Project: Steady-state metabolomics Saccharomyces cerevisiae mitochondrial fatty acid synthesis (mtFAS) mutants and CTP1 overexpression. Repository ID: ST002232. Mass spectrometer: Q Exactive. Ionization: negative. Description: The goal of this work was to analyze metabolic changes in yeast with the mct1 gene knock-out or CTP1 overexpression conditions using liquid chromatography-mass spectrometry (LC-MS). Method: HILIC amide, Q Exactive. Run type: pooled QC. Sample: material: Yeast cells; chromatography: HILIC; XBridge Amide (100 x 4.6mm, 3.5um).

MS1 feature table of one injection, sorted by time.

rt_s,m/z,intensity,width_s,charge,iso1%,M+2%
708,221.031,1.7e6,5,-,-,-
708,512.808,3.5e6,8,1,11,45
708,526.824,3.2e6,7,-,-,-
708,596.770,1.1e6,7,-,-,-
708,498.793,2.1e6,8,-,-,-
708,624.801,1.2e6,6,-,-,-
709,352.030,2.0e6,5,1,18,50
709,332.868,4.4e6,9,1,6,-
709,341.109,1.8e6,3,-,-,-
709,610.786,1.6e6,7,1,14,-
709,400.816,2.8e6,8,-,-,-
709,161.046,6.1e6,4,1,7,-
709,414.831,5.4e6,8,-,-,-
709,106.041,1.7e6,1,-,-,-
709,87.009,1.1e6,4,-,-,-
710,225.062,4.5e6,3,1,9,-
710,239.077,3.4e6,3,-,-,-
710,506.747,1.9e6,6,-,-,-
710,528.822,1.3e6,7,-,-,-
710,428.847,4.7e6,8,1,9,36
710,416.829,1.8e6,8,-,-,-
710,590.709,1.2e6,7,-,-,-
710,406.773,5.8e6,7,1,5,38
710,504.749,4.2e6,7,-,-,-
710,476.718,3.6e6,7,-,-,-
710,602.727,1.9e6,7,-,-,-
711,302.839,8.6e6,9,-,-,-
711,194.937,4.2e6,9,-,-,-
711,251.097,8.5e6,3,1,13,-
711,217.109,2.3e6,3,1,9,-
711,134.916,2.3e6,11,-,-,-
711,304.837,2.1e6,9,-,-,-
711,492.731,2.1e6,7,-,-,-
711,574.695,1.8e6,7,-,-,-
711,478.716,1.4e6,7,-,-,-
711,490.734,5.3e6,8,-,-,-
711,588.711,2.4e6,6,-,-,-
711,664.613,1.7e6,6,-,-,-
711,79.957,1.5e6,4,-,-,-
711,313.855,1.4e6,9,-,-,-
